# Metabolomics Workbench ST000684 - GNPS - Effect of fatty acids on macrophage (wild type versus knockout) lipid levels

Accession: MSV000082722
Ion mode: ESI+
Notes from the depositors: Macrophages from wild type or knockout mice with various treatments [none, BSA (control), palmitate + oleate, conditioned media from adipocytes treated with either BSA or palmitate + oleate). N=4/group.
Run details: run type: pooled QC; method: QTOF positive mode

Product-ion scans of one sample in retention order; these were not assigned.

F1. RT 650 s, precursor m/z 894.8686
    595.586  100.00%
    593.569  95.26%
    605.551  68.07%
    621.580  41.35%
    577.520  18.88%
    594.562  18.16%
    620.569  17.02%
    606.551  17.00%
    592.543  14.53%
    607.559  11.48%
    579.529  10.66%
    578.521  10.62%
    567.557  8.38%
    829.660  7.95%
    859.709  6.91%
    88.112  5.14%
    580.540  4.49%
    619.565  4.38%

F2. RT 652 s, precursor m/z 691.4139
    413.266  100.00%
    301.141  30.30%
    691.419  29.22%

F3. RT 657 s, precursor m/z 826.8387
    552.507  100.00%
    553.509  96.60%
    553.575  68.95%
    537.523  43.68%
    551.502  31.59%
    809.818  13.07%
    567.557  11.32%
    538.518  4.18%
    538.542  2.19%

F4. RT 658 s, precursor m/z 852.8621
    553.577  100.00%
    579.537  92.19%
    563.539  71.12%
    579.590  50.25%
    551.504  39.77%
    578.526  34.63%
    835.834  22.13%
    552.505  21.64%
    577.520  18.34%
    593.568  15.99%
    564.545  8.63%
    567.560  7.49%
    553.497  5.49%
    565.544  2.77%

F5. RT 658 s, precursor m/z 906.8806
    605.550  100.00%
    633.582  85.62%
    607.565  67.33%
    577.519  34.84%
    579.535  25.72%
    551.504  25.00%
    889.818  4.49%
    606.554  2.56%
    661.613  2.27%
    523.473  2.04%

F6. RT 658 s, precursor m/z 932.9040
    633.583  100.00%
    659.598  93.08%
    577.519  67.76%
    605.551  34.92%
    631.566  29.02%
    551.502  12.18%
    549.488  11.08%
    915.832  10.87%
    661.614  9.97%
    603.533  8.62%
    88.113  4.11%
    687.627  2.09%

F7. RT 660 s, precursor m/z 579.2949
    301.141  100.00%
    579.289  17.42%

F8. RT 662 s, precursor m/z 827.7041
    827.715  100.00%
    553.509  13.48%
    554.514  11.05%
    552.505  6.00%
    551.516  1.22%
    571.478  1.15%
    551.494  1.14%
    810.786  0.87%
    549.486  0.82%
    568.569  0.60%
    553.582  0.52%
    538.540  0.52%

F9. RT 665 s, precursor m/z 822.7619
    822.754  100.00%
    549.488  57.57%
    551.500  35.38%
    577.518  9.30%
    523.469  7.75%
    566.543  2.64%
    566.572  2.24%
    565.555  1.96%
    538.523  1.20%

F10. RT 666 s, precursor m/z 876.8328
    577.521  100.00%
    603.535  46.74%
    859.790  4.21%

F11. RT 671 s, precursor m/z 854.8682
    581.608  100.00%
    565.556  83.84%
    580.537  45.92%
    581.541  42.26%
    553.580  28.96%
    553.514  25.63%
    567.562  23.40%
    552.505  21.36%
    579.528  19.45%
    566.558  13.68%
    837.841  12.36%
    551.504  11.24%
    554.515  8.41%
    599.514  8.01%
    837.868  7.42%
    595.588  5.11%
    599.489  4.37%
    580.604  4.28%

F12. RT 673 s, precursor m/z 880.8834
    579.536  100.00%
    607.565  80.66%
    591.570  63.62%
    581.608  62.04%
    606.562  23.40%
    593.572  22.99%
    578.525  19.60%
    580.548  19.39%
    581.531  17.70%
    863.864  14.21%
    592.576  12.26%
    579.600  9.81%
    863.833  8.05%
    551.494  7.11%
    605.552  6.95%
    551.526  5.56%
    580.596  5.26%
    563.539  5.02%

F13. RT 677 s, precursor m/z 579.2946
    301.141  100.00%
    579.293  16.86%

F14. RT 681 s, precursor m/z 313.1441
    149.022  100.00%
    91.054  78.32%
    313.147  45.63%
    205.085  30.66%
    269.042  7.35%
    239.074  4.19%
    228.002  2.94%
    65.040  2.83%
    226.980  2.83%
    211.117  2.73%
    88.114  2.22%

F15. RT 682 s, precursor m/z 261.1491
    98.976  100.00%
    242.968  58.99%
    160.030  38.22%
    201.061  37.63%
    159.029  34.18%
    159.000  31.33%
    99.979  27.10%
    226.189  17.83%
    160.009  14.28%
    142.039  14.13%
    220.024  12.57%
    142.015  10.09%
    140.980  10.05%
    217.098  9.99%
    202.112  9.63%
    54.989  8.37%
    242.926  7.92%
    219.109  7.52%

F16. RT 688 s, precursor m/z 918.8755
    918.883  100.00%
    645.616  84.77%
    619.600  61.72%
    614.895  14.76%
    901.858  13.29%
    613.891  9.99%
    563.541  7.87%
    647.635  6.48%
    551.505  6.39%
    603.531  5.69%
    621.615  4.82%
    537.527  4.34%
    617.583  2.83%
    577.517  2.72%
    659.595  2.25%
    593.587  1.76%

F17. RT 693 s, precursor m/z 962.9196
    962.913  100.00%
    689.644  25.42%
    663.629  24.83%
    577.520  23.56%
    691.661  2.84%
    661.613  2.42%
    549.487  1.59%
    605.550  1.05%
    551.503  0.79%
    579.537  0.72%

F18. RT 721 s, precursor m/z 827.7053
    827.717  100.00%
    553.510  14.79%
    554.513  12.36%
    552.508  7.68%
    551.504  1.70%
    571.469  0.75%

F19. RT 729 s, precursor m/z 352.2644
    74.098  100.00%
    88.113  2.15%

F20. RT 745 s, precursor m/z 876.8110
    876.801  100.00%
    577.519  54.35%
    603.531  28.98%
    859.774  1.90%
